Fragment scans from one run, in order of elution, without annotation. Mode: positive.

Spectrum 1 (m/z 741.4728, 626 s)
135.0811 9
200.9550 11
316.2217 11
317.2123 9
375.7804 10
404.2425 22
676.4689 100
677.4797 20
739.4692 17
741.4697 22

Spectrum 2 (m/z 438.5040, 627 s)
160.0881 4
164.9182 4
184.9051 4
253.8683 4
307.9426 4
322.8634 4
369.1736 4
374.1770 4
436.4851 4
438.5035 100

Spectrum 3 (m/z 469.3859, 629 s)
200.9512 17
222.2232 12
466.3193 13
466.5403 14
466.8266 12
467.3528 34
467.4824 13
467.5327 33
467.8113 11
469.3858 100

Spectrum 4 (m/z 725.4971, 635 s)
318.2063 9
520.2487 8
592.8199 11
683.3077 10
685.4297 24
686.4356 12
723.1105 10
723.3942 9
723.4757 29
725.4916 100

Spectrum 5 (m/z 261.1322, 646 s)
159.9751 10
175.1442 9
175.9511 9
176.7889 10
187.0576 9
188.9851 11
191.9035 9
259.0923 9
259.2827 11
261.1322 100

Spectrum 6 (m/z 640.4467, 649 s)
135.0021 8
226.9526 11
252.8703 8
312.2986 7
369.9921 8
396.1789 7
573.1596 7
637.9548 8
638.4655 7
640.4414 100

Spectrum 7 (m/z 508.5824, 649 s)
154.0748 7
256.2677 5
266.0862 5
302.1691 6
306.8852 5
349.0966 6
422.7167 5
439.1540 5
464.2584 6
508.5802 100

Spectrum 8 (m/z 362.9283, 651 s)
158.9650 34
226.9512 100
227.1631 5
284.2803 6
286.3072 8
293.2159 6
361.1434 7
361.1990 10
361.2396 8
361.3763 7

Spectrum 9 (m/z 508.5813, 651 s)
226.9473 9
256.2639 10
371.1583 20
438.0036 6
439.1521 8
441.2971 10
442.2986 6
469.3578 6
506.5311 9
508.5796 100

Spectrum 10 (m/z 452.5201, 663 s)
130.0677 7
184.8838 6
226.9498 10
289.2518 6
323.8982 6
372.8119 6
382.2038 5
413.2618 5
414.0069 8
452.5180 100

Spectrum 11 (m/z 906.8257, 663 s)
226.9516 100
294.9351 14
362.9295 17
438.5154 12
566.8823 23
575.2659 17
634.8768 20
902.6503 16
903.5537 31
904.5721 26

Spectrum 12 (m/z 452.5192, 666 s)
226.9503 5
248.0705 5
301.1806 4
316.2004 5
329.2416 5
356.0056 7
386.9995 5
449.2961 5
450.7526 7
452.5186 100

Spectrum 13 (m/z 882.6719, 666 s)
226.9505 28
235.1355 10
378.8876 12
455.3108 14
456.3130 12
607.2935 14
613.8090 10
640.6727 39
836.0798 10
882.6672 100

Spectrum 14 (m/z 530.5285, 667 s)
147.0838 7
158.9637 11
173.1350 7
226.9528 17
277.1819 6
305.1518 8
417.3945 7
430.9442 6
528.5473 11
530.5252 100

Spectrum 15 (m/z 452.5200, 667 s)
186.9105 6
226.2585 7
226.9535 6
228.2355 6
334.1530 7
385.1766 7
449.2638 6
450.2503 6
450.4995 12
452.5172 100

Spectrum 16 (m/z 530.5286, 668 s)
158.9626 4
166.0910 3
226.9521 25
320.8823 2
435.3472 2
439.2549 3
491.3365 2
527.9722 3
528.5466 4
530.5271 100

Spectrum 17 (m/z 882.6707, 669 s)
214.9683 19
226.9521 20
294.9316 17
320.8823 15
357.1637 14
522.6047 14
566.8950 13
640.6700 15
815.5047 14
882.6671 100

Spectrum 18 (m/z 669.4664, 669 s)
226.9510 35
265.9666 10
301.7271 9
362.9212 25
430.9151 23
530.5269 10
666.7126 9
667.4140 10
667.4913 10
669.4669 100

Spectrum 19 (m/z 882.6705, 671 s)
56.9093 10
146.0786 7
158.9683 9
226.9513 35
371.1635 8
388.8589 8
430.9081 9
640.6777 15
641.6944 12
882.6661 100

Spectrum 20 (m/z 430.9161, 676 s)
91.0234 11
159.0388 23
183.0585 7
202.9972 7
227.0614 100
228.0647 6
295.0918 8
321.0222 8
363.0984 8
429.3936 7

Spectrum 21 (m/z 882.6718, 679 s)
136.1218 22
201.0473 19
217.0712 19
227.0608 100
307.0435 36
353.0883 22
547.5545 19
640.9874 40
879.2372 23
881.0717 23

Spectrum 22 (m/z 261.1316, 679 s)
122.1190 86
181.0329 93
233.8951 80
259.2390 100

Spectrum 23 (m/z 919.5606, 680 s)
477.4946 89
491.4810 70
506.5113 74
518.4826 75
535.5214 50
549.5203 54
563.5323 50
578.5709 100
604.5624 57
622.5767 80

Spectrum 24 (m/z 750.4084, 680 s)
159.1945 9
693.6868 14
709.7240 100
710.7248 70
711.7233 63
712.7242 24
747.1097 9
747.2043 28
748.2109 39
748.8759 9

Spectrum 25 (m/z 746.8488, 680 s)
165.0035 11
227.0586 10
427.7611 8
494.8142 7
693.6838 9
709.7214 100
710.7217 32
711.7258 14
745.0950 60
745.1829 15

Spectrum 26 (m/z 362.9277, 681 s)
95.0785 7
159.0409 100
160.0448 6
227.0614 91
228.0643 8
293.3571 6
348.3696 6
361.3247 8
361.3717 15
361.4138 29

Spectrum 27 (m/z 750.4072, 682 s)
227.0634 6
655.6288 5
693.6843 6
709.7208 100
710.7240 51
711.7243 59
712.7259 25
713.7239 7
747.2086 25
748.2086 8

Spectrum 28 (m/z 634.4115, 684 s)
159.0401 22
227.0618 56
266.0914 11
295.0841 17
363.1021 82
364.1087 19
431.1202 100
499.1473 29
569.5948 9
631.7386 16

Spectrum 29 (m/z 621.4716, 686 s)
138.0982 55
227.0627 100
407.4667 46
426.4621 49
435.5099 44
489.0157 60
507.6140 59
550.7472 49
604.7504 70
619.7433 72

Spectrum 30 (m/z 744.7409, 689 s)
159.0438 3
201.0503 4
206.2400 4
431.1435 3
473.1673 4
607.2677 3
693.6883 6
694.6843 5
709.7225 100
710.7273 6

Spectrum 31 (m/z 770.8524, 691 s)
159.0405 12
201.0448 13
227.0622 100
363.1002 16
431.1234 31
473.3061 25
499.1454 21
567.1633 25
634.7108 24
635.1733 17

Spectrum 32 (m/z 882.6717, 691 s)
159.0400 35
171.8746 32
201.0504 33
227.0621 79
274.3205 33
461.4805 32
607.5833 39
640.9828 100
641.9915 38
642.9887 37

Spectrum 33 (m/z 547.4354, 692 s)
238.2597 31
291.3332 100
292.3433 37
459.1996 32
464.7487 34
512.0605 32
544.8112 68
545.3031 32
545.6189 85
545.8058 68

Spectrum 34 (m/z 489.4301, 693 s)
148.0640 82
153.1006 100
217.2225 82
227.0629 93
281.8086 91
319.2843 96
355.3253 100
422.3234 83
443.4311 85
487.4146 83

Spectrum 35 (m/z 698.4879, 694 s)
159.0419 45
227.0602 100
243.7943 13
363.1039 21
431.1230 35
448.1252 15
498.5250 14
612.7638 14
635.2316 14
659.5991 14

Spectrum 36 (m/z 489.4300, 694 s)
131.1152 51
208.9818 63
219.0274 67
265.1665 56
353.0547 50
355.0848 49
422.4458 100
450.7246 50
453.5181 60
459.3443 65

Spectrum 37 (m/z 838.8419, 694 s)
159.0399 18
227.0595 100
228.0621 12
363.1059 15
431.1243 15
500.1426 11
567.1547 40
569.6914 11
635.1816 11
703.2003 24

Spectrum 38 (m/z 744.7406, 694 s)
217.2165 3
227.0660 6
487.4230 3
521.4747 4
653.6254 3
674.7847 4
693.6851 11
703.7587 4
709.7213 100
743.0739 3

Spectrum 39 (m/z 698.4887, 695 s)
159.0452 18
227.0625 100
363.1007 34
431.1208 35
499.1447 17
567.1638 27
619.2369 12
634.7144 15
669.7771 12
685.0032 12

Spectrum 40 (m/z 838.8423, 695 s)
159.0406 20
227.0616 100
363.1013 20
431.1196 46
567.1641 41
634.7126 28
635.1862 21
703.2010 40
705.2156 20
771.2162 20

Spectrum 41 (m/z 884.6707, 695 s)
227.0589 18
363.0985 15
377.3793 11
466.7565 20
563.5308 13
575.5402 15
640.9856 17
710.7266 15
882.0151 12
883.0948 100

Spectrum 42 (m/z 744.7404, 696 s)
159.0375 9
227.0599 5
363.0992 7
605.8720 4
653.6296 4
676.7766 4
693.6797 11
709.7239 100
710.7347 6
741.8073 4

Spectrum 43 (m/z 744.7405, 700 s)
226.9546 14
265.9567 7
362.9221 6
605.4808 5
693.3484 8
709.3808 100
742.4326 5
742.5823 8
742.7118 5
744.7378 61

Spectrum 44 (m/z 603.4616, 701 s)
122.0994 5
226.9505 9
362.9141 5
363.9105 5
430.9126 9
600.4704 4
600.6042 6
601.3681 4
601.4671 7
603.4589 100

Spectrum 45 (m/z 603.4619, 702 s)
226.9518 13
362.9292 4
430.9158 6
502.4958 5
566.8798 5
570.8749 3
601.0612 3
601.4684 6
601.5247 5
603.4592 100

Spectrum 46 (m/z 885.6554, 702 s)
226.9482 23
609.2816 26
615.4219 19
640.6739 38
641.6827 25
783.5289 35
786.5591 19
882.6674 95
883.6742 100
885.6514 92

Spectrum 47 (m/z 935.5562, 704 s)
226.9539 9
503.2460 54
504.2491 20
520.2410 5
607.2568 19
634.8831 6
693.2963 26
694.2959 16
695.3016 7
935.5579 100

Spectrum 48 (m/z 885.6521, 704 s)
214.9742 15
216.9763 16
226.9520 30
575.2650 19
671.4404 18
783.5383 35
784.5385 34
882.6707 100
883.6693 41
885.6523 80

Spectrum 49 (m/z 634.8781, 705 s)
158.9635 66
226.9510 100
227.9499 19
362.9264 61
363.9279 13
430.9159 79
431.9136 23
498.9030 27
564.5007 13
591.2806 15

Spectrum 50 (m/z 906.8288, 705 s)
226.9527 100
362.9198 21
430.9174 18
498.8996 18
566.8873 21
634.8756 26
702.8672 22
770.8514 21
903.5617 28
904.5555 29

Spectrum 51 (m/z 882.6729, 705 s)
216.9700 22
226.9494 33
461.2585 20
466.5326 17
546.3419 16
607.2945 20
641.6739 22
783.5444 27
784.5461 44
882.6679 100

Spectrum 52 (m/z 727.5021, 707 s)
125.9312 10
151.0291 11
158.9617 16
226.9507 15
413.3211 10
430.9108 11
685.4317 100
686.4309 56
687.4285 17
725.4933 11

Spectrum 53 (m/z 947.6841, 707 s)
182.0607 8
226.9512 12
362.9172 11
466.5319 100
467.5381 48
468.5358 10
517.2925 7
617.3676 12
739.8428 8
947.6755 14

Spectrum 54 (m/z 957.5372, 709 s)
227.0055 92
363.0151 100
431.0226 83
439.2810 60
503.3588 68
503.4477 60
521.3849 92
590.4213 62
635.0423 63
954.8989 71

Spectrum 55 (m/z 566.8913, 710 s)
159.0023 40
227.0067 89
295.0106 29
309.2310 8
363.0149 100
431.0199 91
466.6556 12
499.0320 11
563.5612 11
564.7530 8

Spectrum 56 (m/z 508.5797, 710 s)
218.9695 79
264.2325 96
277.2461 100
372.2669 98
373.2597 98
423.0984 79
438.8735 93
465.9259 86
504.1729 93
505.5234 82

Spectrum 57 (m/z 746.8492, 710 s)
125.0926 7
227.0087 8
680.5995 7
696.7504 6
709.5524 96
710.5569 15
711.5506 19
744.9177 100
745.0023 21
745.1669 6

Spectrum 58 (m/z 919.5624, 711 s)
158.9972 47
227.0039 84
431.0248 45
503.3682 80
591.4046 48
832.7505 100
833.7584 54
859.7395 44
860.7526 41
917.7863 50

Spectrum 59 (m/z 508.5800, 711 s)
227.0058 59
267.1841 63
275.7461 79
415.9631 59
440.2702 79
471.4701 67
496.8333 64
506.3412 60
506.4680 56
506.6906 100

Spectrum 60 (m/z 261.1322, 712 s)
93.0088 100
115.0234 59
127.9623 57
170.1439 85
179.0294 61
185.0147 61
219.1633 87
259.1771 69
259.2184 57

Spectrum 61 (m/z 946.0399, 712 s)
137.8898 10
159.0029 12
227.0065 15
295.0046 13
363.0074 10
467.6541 100
468.6540 20
609.0255 11
943.1233 9
943.9058 9

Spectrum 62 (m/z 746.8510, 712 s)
159.0054 8
227.0007 25
339.1234 8
522.7227 9
709.5515 100
710.5522 27
711.5508 10
743.8829 12
744.9191 77
745.0135 30

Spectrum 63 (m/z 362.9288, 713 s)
91.0211 8
159.0401 52
227.0598 100
228.0624 6
291.2928 5
295.1240 5
360.4075 9
361.3290 5
361.3636 6
361.4127 11

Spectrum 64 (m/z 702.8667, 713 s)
159.0405 59
227.0615 56
363.1024 35
431.1199 100
499.1359 18
567.1538 15
636.7276 26
637.7303 10
699.3279 12
699.8267 23

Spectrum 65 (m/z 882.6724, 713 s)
173.0399 38
227.0615 90
457.0511 37
466.7622 44
593.5627 35
607.5795 58
640.9866 54
641.9892 54
781.8904 100
814.9740 42

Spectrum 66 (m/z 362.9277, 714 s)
159.0400 62
159.1114 7
160.0389 6
170.8606 7
181.1829 8
227.0611 100
227.0985 6
355.0997 7
361.3192 7
361.4081 6

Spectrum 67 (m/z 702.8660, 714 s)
159.0406 43
227.0611 100
363.1028 28
431.1198 83
432.1226 15
466.7608 11
499.1406 25
567.1634 14
699.3138 15
699.8242 11

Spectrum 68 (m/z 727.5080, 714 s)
205.2347 20
214.2546 22
321.0268 22
363.1014 44
660.7466 23
679.8950 21
685.7621 100
686.7675 37
687.7748 25
724.8326 24

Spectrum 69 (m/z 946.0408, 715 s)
159.0423 9
227.0611 10
261.0304 6
345.3033 6
363.1029 9
466.7578 100
467.7609 35
468.7656 8
703.7003 6
781.9540 6

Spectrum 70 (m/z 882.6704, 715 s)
227.0630 100
431.1206 58
470.6677 26
499.1407 47
609.1776 32
609.5617 40
632.1768 28
676.7642 32
703.2029 38
781.8823 48

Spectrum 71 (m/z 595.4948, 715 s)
159.0404 29
183.1470 19
227.0624 39
295.0785 19
363.1015 46
364.9196 19
538.8608 23
592.9261 27
593.7689 100
593.8361 25

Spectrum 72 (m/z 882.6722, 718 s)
227.0638 97
363.1016 76
431.1286 100
499.1420 99
593.5569 73
640.9868 77
641.9864 65
879.5159 66
879.9207 72
880.0562 72

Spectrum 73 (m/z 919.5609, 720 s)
503.4878 15
520.5001 15
531.4917 25
559.5032 19
591.5474 100
592.5482 50
593.5587 14
659.6048 28
677.6229 28
678.6235 16

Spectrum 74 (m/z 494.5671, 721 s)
159.0416 29
227.0615 100
265.1731 9
358.3369 9
363.1028 10
431.1228 14
434.4562 10
484.5795 9
492.7845 15
492.9010 10

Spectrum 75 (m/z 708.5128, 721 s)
227.0621 12
439.4121 25
440.4126 19
495.5027 100
496.5069 49
551.5901 50
552.5939 36
607.6816 15
663.7709 68
664.7848 36

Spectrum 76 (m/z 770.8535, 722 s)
108.1329 27
109.1380 15
159.0424 19
227.0613 100
363.1008 24
431.1205 41
499.1437 37
567.1617 13
635.1835 36
637.7242 13

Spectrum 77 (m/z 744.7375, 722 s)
137.1806 69
159.0393 100
227.0579 78
496.5138 84
539.1796 62
540.1415 60
663.7708 70
686.7599 89
709.7105 65
743.0979 70

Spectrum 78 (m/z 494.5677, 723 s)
159.0357 47
226.9546 37
227.0618 100
285.9233 37
336.9612 42
357.3351 42
358.3141 48
358.4008 37
461.0095 56
492.7924 70

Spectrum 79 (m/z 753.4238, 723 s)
159.0409 7
363.1002 6
685.7652 100
686.7706 24
687.7825 9
688.7849 10
709.7198 21
710.7272 11
711.7224 12
712.7257 9

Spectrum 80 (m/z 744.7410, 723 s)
201.0784 46
431.1169 51
508.3730 41
607.2083 41
637.7189 38
663.7803 49
678.9146 55
685.7656 48
709.7164 100
743.0667 60

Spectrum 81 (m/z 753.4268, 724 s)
363.1008 7
469.8958 5
685.7641 100
686.7734 67
687.7781 12
688.7880 6
709.7305 13
710.7243 17
711.7222 19
712.7276 6

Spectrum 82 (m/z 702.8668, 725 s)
159.0440 16
227.0623 79
363.1030 40
431.1228 100
439.4081 29
495.5085 31
499.1393 19
663.7709 18
670.8284 17
699.8325 19

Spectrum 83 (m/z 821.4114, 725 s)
161.1834 9
188.1922 9
227.0648 25
269.0678 9
307.2710 8
469.2229 9
685.7661 100
686.4575 9
686.7675 33
753.7817 9

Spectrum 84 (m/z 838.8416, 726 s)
159.0446 13
173.1617 21
175.2102 12
227.0618 100
363.0997 18
431.1222 24
499.1414 10
567.1644 34
635.1916 16
703.2014 11

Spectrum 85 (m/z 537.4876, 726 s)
163.0274 42
201.0478 62
215.1886 41
233.9169 56
263.0353 47
266.0884 72
283.2343 54
322.3973 50
400.0530 50
535.7368 100

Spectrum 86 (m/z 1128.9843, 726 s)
227.0583 7
430.2229 5
431.1248 5
466.6539 5
466.7600 100
467.7632 39
468.7634 11
727.5466 6
1102.0519 5
1126.4171 5

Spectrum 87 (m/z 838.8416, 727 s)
173.1596 19
227.0604 100
295.0814 16
363.1039 14
431.1252 23
499.1379 15
567.1604 19
635.1838 14
703.1970 20
704.1995 12

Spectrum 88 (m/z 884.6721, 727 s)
217.2074 23
227.0596 28
363.0991 14
531.4976 18
619.7958 14
640.9821 25
641.9803 35
686.7653 18
781.9045 16
883.0966 100

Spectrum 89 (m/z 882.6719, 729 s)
201.0508 58
217.2081 91
218.2124 35
227.0613 100
431.1205 39
499.1436 43
585.7416 35
602.7587 34
640.9841 79
826.9448 42

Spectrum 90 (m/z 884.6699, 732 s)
217.0194 14
227.0079 22
243.0553 13
431.0239 13
467.6508 17
591.4077 13
607.4330 16
609.4331 12
881.8063 12
882.8811 100

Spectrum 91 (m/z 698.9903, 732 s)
159.0038 32
227.0078 100
289.2167 14
311.3720 13
326.1330 12
431.0194 37
499.0215 21
504.5390 13
567.0278 40
695.5997 16

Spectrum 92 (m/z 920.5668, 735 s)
226.9482 100
263.1261 41
362.9210 41
430.9118 54
539.2341 60
541.2064 40
542.2311 63
559.2298 74
597.2498 60
920.5614 74

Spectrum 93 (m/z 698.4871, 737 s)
137.0730 10
158.9640 12
226.9530 100
294.9434 10
362.9279 19
430.9149 25
498.8992 20
566.8879 24
634.4476 11
698.4905 32

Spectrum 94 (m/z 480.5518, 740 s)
227.0049 59
254.2213 55
372.2679 66
413.4218 59
441.3984 59
441.4444 68
477.4224 57
478.4275 86
478.6501 100
478.7366 68

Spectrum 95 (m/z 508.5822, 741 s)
139.1430 57
217.1701 55
244.0029 53
262.1878 51
302.2508 54
350.0219 59
375.2955 70
439.2601 92
505.4484 100
506.5293 55

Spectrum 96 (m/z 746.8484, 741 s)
201.0001 10
363.0054 8
417.1573 7
431.0271 10
709.3823 7
709.5477 32
710.5533 12
744.9161 100
745.0078 15
745.2407 8

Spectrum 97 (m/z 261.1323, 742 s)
134.0263 92
159.1345 90
175.9146 96
181.0764 72
182.1763 76
191.0788 100
220.0545 90
245.2518 86
259.1534 80
259.2391 82

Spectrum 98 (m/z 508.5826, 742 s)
159.0420 71
227.0586 100
247.2666 65
370.6927 57
371.3407 64
439.3658 99
465.5354 60
475.0365 59
505.5074 73
505.5819 59

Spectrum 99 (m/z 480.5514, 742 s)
159.0403 44
223.7849 45
227.0694 50
239.2569 43
249.8085 43
371.3423 42
409.4926 54
441.5050 66
461.5070 41
478.7625 100

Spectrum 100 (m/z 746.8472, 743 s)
159.0415 17
227.0641 34
494.8229 11
677.7875 13
693.7014 13
709.7275 32
710.7264 13
744.8235 11
745.0978 100
745.1792 20

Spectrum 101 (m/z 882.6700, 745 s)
159.0443 88
227.0601 100
312.0951 56
516.9701 42
548.5519 47
593.5577 45
607.5870 54
609.3807 47
640.9774 85
641.9937 54

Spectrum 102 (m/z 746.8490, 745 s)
201.0397 9
227.0614 24
494.8111 14
609.1849 12
676.7783 11
709.7194 33
710.7224 11
744.2086 9
745.1012 100
745.1880 26

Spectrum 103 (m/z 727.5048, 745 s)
227.0616 8
291.3285 5
321.0248 7
363.1132 8
431.1151 7
591.3013 6
685.7659 100
686.7656 64
687.7749 29
724.9816 6

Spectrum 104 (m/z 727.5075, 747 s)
158.1510 4
227.0594 9
389.0507 4
519.1739 4
662.8486 4
685.7649 100
686.7672 31
687.7659 17
703.7896 5
725.8495 4

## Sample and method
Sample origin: Cyanobacteria
Mass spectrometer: maXis
Preparation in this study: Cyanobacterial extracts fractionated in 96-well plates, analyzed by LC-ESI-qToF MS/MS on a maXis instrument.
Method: LC-ESI-qToF MS/MS, maXis
Project: Cyanobacteria
